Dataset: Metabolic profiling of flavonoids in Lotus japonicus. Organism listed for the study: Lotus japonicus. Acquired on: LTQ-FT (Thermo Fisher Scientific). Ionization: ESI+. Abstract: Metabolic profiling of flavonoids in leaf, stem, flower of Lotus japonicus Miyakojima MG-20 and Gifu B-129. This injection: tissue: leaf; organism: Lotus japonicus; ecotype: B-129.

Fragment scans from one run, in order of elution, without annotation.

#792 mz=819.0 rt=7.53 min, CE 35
Product m/z   INTENSITY
      241.9          11
      244.0           7
      343.9           9
      345.9          16
      346.9           4
      347.8          19
      437.8          25
      438.8           6
      439.9          94
      440.8          23
      441.0          21
      441.9         100
      442.9          16
      443.9          24
      444.9           5
      457.2           4
      457.5           8
      459.3           6
      459.6           4
      533.9           9
      535.9          16
      621.0           6

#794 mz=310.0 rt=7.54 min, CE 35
Product m/z   INTENSITY
      175.0           5
      176.9           7
      201.9          13
      202.9           5
      203.9          23
      207.9           5
      209.0          11
      210.0           8
      211.0           4
      212.9           5
      213.1           6
      214.0          11
      243.9          25
      245.0          17
      246.0          58
      246.9          23
      266.9           6
      267.9          66
      268.9           8
      280.7           7
      280.9           9
      281.9         100
      282.9          11

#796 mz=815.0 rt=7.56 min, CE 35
Product m/z   INTENSITY
      241.9          13
      244.0           5
      341.9           5
      343.8          16
      345.9          19
      347.9           4
      437.8          85
      438.7          10
      439.0          10
      439.8         100
      440.9          13
      441.9          23
      455.5           6
      457.6           7
      531.8          12
      533.9          15
      619.1           8

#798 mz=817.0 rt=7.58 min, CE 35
Product m/z   INTENSITY
      242.0           7
      243.9           5
      343.9           9
      345.9          15
      347.9           6
      438.0          32
      438.9          10
      439.9         100
      440.9          17
      441.9          41
      443.9           4
      457.2           4
      531.9           4
      533.9          11
      535.8           8
      619.1           4

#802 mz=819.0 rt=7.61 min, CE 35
Product m/z   INTENSITY
      242.0          10
      244.0           6
      343.9           4
      345.9          21
      347.9          21
      437.9          22
      439.0           5
      439.9         100
      440.9          23
      441.9          96
      442.9          16
      443.9          13
      457.4           7
      459.3           4
      459.5           8
      533.9          14
      535.9          12
      537.0           5
      619.0           5
      620.8           5

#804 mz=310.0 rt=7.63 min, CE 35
Product m/z   INTENSITY
      174.9           6
      176.9          12
      179.8           4
      201.7           7
      201.9          12
      203.9          22
      205.0           4
      208.0           5
      209.0          10
      212.9          12
      213.9           6
      224.8           4
      240.0           9
      244.0          29
      244.9          18
      246.0          55
      246.9          16
      262.8           4
      266.7           5
      267.9          66
      269.0           5
      281.0          10
      281.9         100
      282.9          10

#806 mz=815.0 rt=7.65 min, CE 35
Product m/z   INTENSITY
      241.9           6
      242.1           6
      341.8           4
      343.8          14
      345.8          16
      437.9          59
      438.8          16
      439.9         100
      440.9          11
      441.9          23
      455.5           5
      457.5          10
      531.9           9
      533.9          15
      619.0           5

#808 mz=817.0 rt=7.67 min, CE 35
Product m/z   INTENSITY
      242.0           7
      243.9           5
      343.9          11
      345.9          15
      347.8           8
      437.9          41
      438.9          11
      439.8         100
      440.9          21
      441.9          49
      442.8           5
      443.8           6
      457.6           6
      531.8           5
      532.0           5
      533.8          14
      535.8           6
      619.0           7
      621.0           4

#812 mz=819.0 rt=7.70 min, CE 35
Product m/z   INTENSITY
      242.0           6
      243.9           7
      343.9           5
      345.9          19
      347.9          16
      437.9          19
      438.9           5
      439.8          97
      440.8          14
      441.9         100
      442.9          18
      443.9          23
      457.4           6
      457.6           5
      457.8           6
      459.4           5
      459.7           5
      533.9          19
      534.7           4
      535.9          14
      620.2           5
      620.9           4

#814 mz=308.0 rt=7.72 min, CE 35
Product m/z   INTENSITY
      174.9          14
      201.9          32
      207.8           7
      208.0           6
      209.0          15
      213.0           7
      237.9           6
      244.0          91
      245.0          22
      265.9          67
      266.9           7
      270.7           5
      279.9         100
      280.9          12
      288.9          79
      289.8           8
      290.8           5

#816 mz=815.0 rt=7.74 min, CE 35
Product m/z   INTENSITY
      241.9          10
      343.8          15
      345.9          17
      347.9           6
      437.8          68
      438.9          11
      439.9         100
      440.9           9
      441.9          25
      457.4           7
      531.8          10
      533.8          10
      534.0          12
      535.8           4
      617.0           5
      618.8           6
      619.1           5

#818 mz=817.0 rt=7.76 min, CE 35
Product m/z   INTENSITY
      242.0           7
      243.8           4
      343.8           6
      345.9          17
      346.9           8
      347.8          11
      437.9          27
      438.9           8
      439.9         100
      440.9          26
      441.9          69
      442.7           5
      442.9           4
      443.7           6
      443.9           9
      457.2           4
      531.9           6
      533.8          14
      535.9          14
      621.0           4

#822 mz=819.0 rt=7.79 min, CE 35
Product m/z   INTENSITY
      242.0           8
      244.0           5
      244.2           5
      343.8           5
      344.0           5
      345.9          13
      347.1           5
      347.8          14
      349.9           4
      437.8          12
      438.0          11
      439.0           7
      439.9          98
      440.9          20
      441.9         100
      442.9          23
      443.8          22
      457.3           4
      457.5           4
      459.6          10
      533.7           8
      533.9           7
      535.9          14
      536.8           5
      619.0           5
      620.9           6

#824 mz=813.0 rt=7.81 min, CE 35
Product m/z   INTENSITY
      241.7           6
      242.0           9
      343.7          10
      343.9          12
      345.9           6
      437.9         100
      438.9          12
      439.9          71
      455.4           5
      457.2           5
      531.9          17
      533.9          10
      617.1           6
      666.7           6
      666.9           9
      680.2          13
      680.8          18
      681.3           7
      722.8           6
      723.1           7
      723.4           5
      736.2          11
      737.2          71
      737.8          17
      788.8          13
      789.3           9
      802.7          30
      803.3           7

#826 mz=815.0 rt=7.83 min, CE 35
Product m/z   INTENSITY
      242.0           8
      244.0           5
      343.9          12
      345.9          16
      347.9           4
      437.9          64
      438.9          12
      439.9         100
      441.0          10
      441.8          25
      455.3           4
      457.1           4
      457.4           4
      457.5           4
      457.7           4
      531.9           7
      533.9          14
      619.0           7

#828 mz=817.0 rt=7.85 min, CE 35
Product m/z   INTENSITY
      241.9           5
      343.9           8
      345.9          18
      347.7           5
      347.9           8
      437.9          33
      438.9          10
      439.9         100
      440.9          22
      441.8          51
      443.8           8
      457.5           7
      459.5           5
      533.8          13
      534.0           8
      535.7           6
      535.9           7
      619.0           6
      621.0           4

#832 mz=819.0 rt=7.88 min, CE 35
Product m/z   INTENSITY
      241.9           7
      244.0           7
      343.9           7
      345.9          19
      347.9          14
      437.9          22
      438.9           6
      439.9         100
      440.9          19
      441.9          88
      442.9          15
      443.9          14
      457.5           6
      459.3           5
      533.9          15
      535.7           9
      535.9          10
      619.0           5
      621.0           5

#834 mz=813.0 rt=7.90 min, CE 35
Product m/z   INTENSITY
      241.9           9
      343.9          20
      345.9           9
      437.9         100
      438.8           7
      439.0           7
      439.9          69
      455.1           5
      455.4           6
      455.6           7
      531.9          13
      533.8           9
      534.0           9
      616.9           6
      619.0           6
      680.3           7
      680.7          25
      681.2           7
      736.3           9
      736.4          10
      737.2          55
      737.7          17
      738.3           6
      788.9          14
      793.7           6
      802.3           6
      802.8          27
      803.4           5

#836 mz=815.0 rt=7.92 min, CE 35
Product m/z   INTENSITY
      242.0           8
      243.9           4
      341.9           4
      343.9          12
      345.9          13
      347.9           5
      437.9          68
      438.7          12
      438.9          12
      439.8         100
      440.8           8
      441.9          22
      455.5           7
      457.4           6
      457.7           5
      531.8           9
      533.9          12
      535.9           5
      617.1           5
      618.9           8
      619.1           7

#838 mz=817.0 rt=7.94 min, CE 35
Product m/z   INTENSITY
      242.0          10
      244.0           5
      343.8           9
      345.9          22
      347.8           8
      348.0           9
      437.9          47
      438.8          15
      439.9         100
      440.9          24
      441.9          59
      442.9           6
      443.8           6
      455.4           4
      457.5           6
      459.5           4
      531.9           4
      533.9          15
      534.9           4
      535.8           8
      618.9           5
      619.1           5
      620.0           4

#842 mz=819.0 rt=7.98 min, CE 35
Product m/z   INTENSITY
      241.9           7
      242.1           6
      244.0           7
      343.9           8
      345.9          17
      347.9          13
      437.9          24
      439.9         100
      440.9          15
      441.9          87
      442.9          13
      443.9          21
      457.3           6
      457.6           5
      459.4           4
      459.6           4
      533.9          12
      534.9           4
      535.8           8
      536.0           9
      619.0           6
      620.9           6
      621.1           5

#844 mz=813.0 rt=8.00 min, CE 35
Product m/z   INTENSITY
      242.0          10
      341.8           6
      343.9          17
      345.9          10
      437.9         100
      438.9          12
      439.9          80
      455.2           9
      455.6           5
      457.3           7
      531.9          14
      533.8           9
      617.0           7
      619.0           5
      666.2           4
      680.2           6
      680.8          17
      681.3           7
      723.2           7
      723.8           6
      736.3           5
      736.8           9
      737.3          43
      737.8          18
      788.8          11
      789.1           4
      802.8          17
      803.4           5

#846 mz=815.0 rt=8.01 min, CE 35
Product m/z   INTENSITY
      241.9           9
      244.0           4
      343.9          12
      344.9           5
      345.8          13
      348.0           4
      437.9          58
      438.9          12
      439.9         100
      440.9           9
      441.9          24
      455.6           5
      457.3           7
      457.6           6
      531.6           8
      531.9           8
      533.9          11
      534.2           9
      536.0           5
      617.0           5
      619.0           7

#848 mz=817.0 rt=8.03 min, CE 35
Product m/z   INTENSITY
      242.0           6
      243.9           5
      343.8           9
      345.9          17
      347.8           8
      437.9          35
      438.9          11
      439.9         100
      440.9          18
      441.9          55
      442.9           4
      443.7           4
      457.3           6
      457.6           8
      531.8           6
      533.9          14
      534.9           6
      535.8           7
      619.0           8
      620.9           4

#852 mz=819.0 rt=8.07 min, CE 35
Product m/z   INTENSITY
      241.9           9
      243.9           6
      346.0          15
      347.9          19
      437.8           8
      438.0          11
      438.8           4
      439.1           5
      439.9          93
      440.9          31
      441.9         100
      442.9          18
      443.9          22
      457.4           5
      458.8           4
      459.3           5
      459.5           5
      533.9          13
      534.8           5
      535.9          12
      538.0           5
      619.0           7
      619.9           5
      621.0           7

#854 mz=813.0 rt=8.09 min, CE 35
Product m/z   INTENSITY
      242.0           8
      343.9          15
      345.9           9
      437.9         100
      438.8           7
      439.8          57
      455.4           6
      457.5           6
      531.9          16
      533.8           8
      616.9           5
      617.2           5
      619.0           5
      666.9           7
      679.7           4
      680.1           5
      680.6          10
      681.2           6
      723.4           5
      736.2           7
      736.8          11
      737.2          29
      737.7          11
      788.6           5
      788.9           6
      802.4           6
      802.7          11
      802.9           9

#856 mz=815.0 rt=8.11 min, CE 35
Product m/z   INTENSITY
      241.9           8
      343.9          14
      345.9          15
      347.9           5
      437.9          53
      438.9          14
      439.9         100
      440.9           8
      441.9          19
      455.6           4
      457.3           8
      531.8          11
      533.9          13
      619.0           8

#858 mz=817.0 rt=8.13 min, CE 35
Product m/z   INTENSITY
      241.9           6
      242.1           6
      243.9           5
      343.9           8
      345.9          14
      347.9          11
      437.9          27
      438.9          10
      439.9         100
      440.9          22
      441.9          52
      442.9           4
      457.4           7
      533.9          14
      534.9           4
      535.9           8
      618.9           5

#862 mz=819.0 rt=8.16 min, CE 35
Product m/z   INTENSITY
      242.0          11
      244.0           8
      344.0           5
      345.9          18
      347.9          13
      437.9          17
      439.0           6
      439.9         100
      440.9          19
      441.9          84
      442.8          16
      443.8          17
      457.2           4
      457.5           5
      459.6           6
      533.9          11
      534.8           5
      535.9          13
      618.9           4
      621.0           6

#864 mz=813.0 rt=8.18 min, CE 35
Product m/z   INTENSITY
      242.0          13
      307.9           6
      341.9           6
      343.8          22
      345.9          15
      437.9         100
      438.7          10
      438.9          10
      439.9          72
      455.5           9
      457.4           8
      531.9          13
      533.8           9
      534.0           9
      666.1           5
      680.2           9
      680.8          19
      681.2           5
      736.5           8
      736.9          15
      737.3          50
      737.7          20
      738.4           5
      788.6           9
      788.8           7
      789.1           5
      802.8          22
      803.4           5

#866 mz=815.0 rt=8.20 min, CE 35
Product m/z   INTENSITY
      241.8           7
      343.9          16
      344.8           6
      345.9          11
      437.9          54
      438.9          19
      439.8         100
      440.9           8
      441.6          10
      441.9          13
      457.3           7
      457.6           6
      531.8           7
      533.9          10
      619.0           7

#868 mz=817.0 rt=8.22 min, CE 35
Product m/z   INTENSITY
      242.0           7
      244.0           5
      343.9          10
      345.9          20
      347.9          11
      437.8          27
      438.9          14
      439.8         100
      440.9          19
      441.9          51
      442.9           5
      443.9           6
      459.3           5
      533.8          11
      534.0          12
      535.9           8
      618.9           5

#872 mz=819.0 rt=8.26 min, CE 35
Product m/z   INTENSITY
      242.0           8
      244.0           7
      343.9           7
      345.9          18
      347.9          17
      437.9          22
      438.9           7
      439.9          88
      440.9          22
      441.9         100
      442.9          19
      443.9          21
      457.4           7
      459.3           5
      459.7           5
      533.9          16
      535.9          11
      538.0           4
      619.0           7
      621.0           7

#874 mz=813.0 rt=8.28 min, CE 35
Product m/z   INTENSITY
      241.9          10
      343.9          21
      345.8          12
      437.9         100
      438.9          11
      439.0          11
      439.9          67
      455.1           6
      455.4           8
      455.6           6
      457.3           6
      531.7          11
      531.8          12
      532.0          12
      533.9          11
      617.0           6
      679.8           6
      680.4           6
      680.7          22
      681.3           8
      736.5           6
      737.1          43
      737.6          14
      737.9          16
      788.7          11
      788.9           8
      794.8           6
      802.8          25

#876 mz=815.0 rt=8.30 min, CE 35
Product m/z   INTENSITY
      241.9           7
      244.0           5
      343.7          13
      343.9          14
      346.0          18
      347.9           8
      437.9          41
      438.9          16
      439.9         100
      440.9          13
      441.9          23
      455.5           5
      456.7           5
      457.2           4
      457.5           8
      531.9           8
      533.8          13
      535.8           5
      619.0           7

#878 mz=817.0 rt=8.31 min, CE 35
Product m/z   INTENSITY
      242.0          10
      343.9          10
      345.9          12
      347.8           8
      437.9          32
      438.9           7
      439.9         100
      440.9          20
      441.9          49
      443.7           5
      443.9           5
      457.2           6
      457.5           6
      459.6           4
      531.9           4
      533.9          17
      535.7           4
      535.9           5
      618.9           5
      621.1           4

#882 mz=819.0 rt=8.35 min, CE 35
Product m/z   INTENSITY
      241.9           8
      244.0           6
      343.8           7
      346.0          23
      347.9          17
      437.9          16
      438.9           7
      439.8         100
      440.9          23
      441.9          79
      442.9          14
      443.9          23
      457.3           4
      457.6           7
      459.5           6
      533.9          12
      534.9           5
      535.9          10
      619.1           5
      620.9           7

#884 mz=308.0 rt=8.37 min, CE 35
Product m/z   INTENSITY
      161.8          10
      174.8          10
      179.0          30
      180.0           6
      201.9          28
      207.8           7
      208.0           8
      209.0          17
      215.9           5
      232.9           5
      237.9           4
      244.0         100
      245.0          29
      246.0           7
      265.9          52
      266.9           6
      279.8          90
      280.9          12
      281.9           5
      288.9          20

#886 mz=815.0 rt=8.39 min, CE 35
Product m/z   INTENSITY
      242.0          10
      243.9           4
      343.9          13
      345.9          17
      347.9           4
      437.9          65
      438.9          16
      439.9         100
      440.8          12
      441.0          13
      441.9          27
      455.4           5
      457.6          11
      531.9          13
      533.8          11
      534.1           8
      535.9           6
      616.8           4
      618.8           8
      619.1           7

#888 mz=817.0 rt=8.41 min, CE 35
Product m/z   INTENSITY
      242.0          12
      244.0           6
      343.9           9
      345.8          17
      346.9           7
      347.9          15
      437.9          37
      438.9          11
      439.9         100
      440.8          26
      441.0          20
      441.9          66
      442.9           8
      443.8           5
      443.9           6
      444.1           5
      457.3           7
      457.5           6
      457.7           8
      459.3           6
      459.5           5
      533.9          13
      534.9           7
      535.6           4
      535.7           5
      536.0           7
      619.0           7
      621.0           6

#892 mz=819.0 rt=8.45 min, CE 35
Product m/z   INTENSITY
      242.0           7
      244.0           7
      343.8           8
      345.9          22
      346.9           5
      347.9          16
      437.9          18
      438.8           7
      439.9         100
      440.9          22
      441.9          91
      442.9          17
      443.9          18
      457.4           6
      459.4           4
      459.7           4
      533.9          14
      535.9          12
      619.0           6
      620.9           7

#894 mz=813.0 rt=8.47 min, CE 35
Product m/z   INTENSITY
      241.9          12
      343.8          15
      345.9          12
      437.9         100
      438.9          15
      439.9          55
      455.2           5
      531.9          14
      533.8          10
      616.9           5
      618.9           6
      679.7           7
      680.1           7
      680.3           6
      680.8          20
      681.2          15
      736.3           8
      736.6           9
      737.2          44
      737.5          21
      737.8          19
      738.2           6
      788.7          10
      789.2           7
      795.0           6
      802.3          18
      802.8          25
      803.3           7

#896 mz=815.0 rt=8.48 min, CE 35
Product m/z   INTENSITY
      241.9          10
      343.9          17
      344.9           4
      345.8          15
      347.9           4
      437.8          62
      438.9          15
      439.8         100
      440.8          10
      441.1           7
      441.9          23
      457.0           5
      457.4          13
      457.7           4
      531.7           9
      533.7          12
      533.9          17
      618.9           5

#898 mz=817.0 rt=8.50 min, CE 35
Product m/z   INTENSITY
      241.9           7
      243.9           4
      343.9          10
      345.9          17
      347.8          10
      437.9          29
      438.9          13
      439.9         100
      440.8          16
      441.9          42
      443.8           5
      457.5           5
      531.9           5
      533.8          13
      535.9           6
      618.9           5
      619.2           4

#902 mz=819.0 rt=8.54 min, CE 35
Product m/z   INTENSITY
      242.0           6
      244.0           6
      343.9           7
      345.9          17
      347.8          14
      438.0          18
      438.8           4
      439.1           4
      439.9         100
      440.9          17
      441.9          82
      442.9          17
      443.8          17
      457.4           4
      457.7           4
      459.3           6
      459.6           7
      459.8           4
      533.9          15
      535.8          10
      536.9           5
      618.8           6
      619.1           4
      621.0           5

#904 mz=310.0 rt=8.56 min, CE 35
Product m/z   INTENSITY
      174.9           7
      176.9          12
      179.0           4
      180.0           6
      201.9          10
      202.9           5
      204.0          24
      207.9           6
      208.8           5
      209.1           8
      210.0           5
      211.0           6
      239.9           6
      243.9          28
      245.0          24
      246.0          61
      247.0          21
      266.8           8
      267.8          59
      268.9          10
      280.9          11
      281.9         100
      282.9          14

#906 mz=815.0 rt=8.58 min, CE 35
Product m/z   INTENSITY
      242.0          11
      243.8           7
      343.9          18
      345.9          17
      347.8           6
      437.9          70
      438.9          14
      439.9         100
      440.7           8
      441.0           9
      441.8          24
      455.5           4
      457.2           6
      457.6           7
      531.9          12
      532.9           4
      533.8          13
      535.9           4
      617.0           4
      618.9           5
      619.1           5

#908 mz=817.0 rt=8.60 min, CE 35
Product m/z   INTENSITY
      242.0           6
      243.9           6
      344.0           8
      345.9          17
      347.9           8
      437.9          32
      439.0          10
      439.9         100
      440.9          18
      441.9          47
      443.8           5
      457.6           5
      531.9           4
      533.9          12
      535.9           8
      619.0           5

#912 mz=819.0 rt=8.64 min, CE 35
Product m/z   INTENSITY
      241.9           6
      244.0           5
      344.0           5
      345.9          16
      347.9          14
      438.0          21
      438.9           5
      439.9         100
      440.9          20
      441.9          80
      442.9          14
      443.9          17
      457.5           6
      459.5           7
      533.9          14
      535.7           8
      536.0           9
      618.9           6
      620.8           4
      621.0           5

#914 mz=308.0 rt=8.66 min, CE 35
Product m/z   INTENSITY
      161.9          10
      174.8          13
      179.0          41
      180.0           9
      201.9          39
      207.9           7
      208.1           5
      209.0          16
      233.1          10
      239.9           4
      244.0         100
      245.0          24
      246.0           4
      265.8          51
      266.8           6
      279.9          82
      280.8          11
      281.0          12
      288.8          48
      289.9           6

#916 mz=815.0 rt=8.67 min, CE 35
Product m/z   INTENSITY
      242.0           9
      341.8           5
      343.8          16
      345.9          16
      437.9          68
      438.8          15
      439.9         100
      440.9           7
      441.9          28
      455.4           5
      455.6           4
      457.5           8
      531.9          10
      533.9          15
      617.0           4
      619.0           7
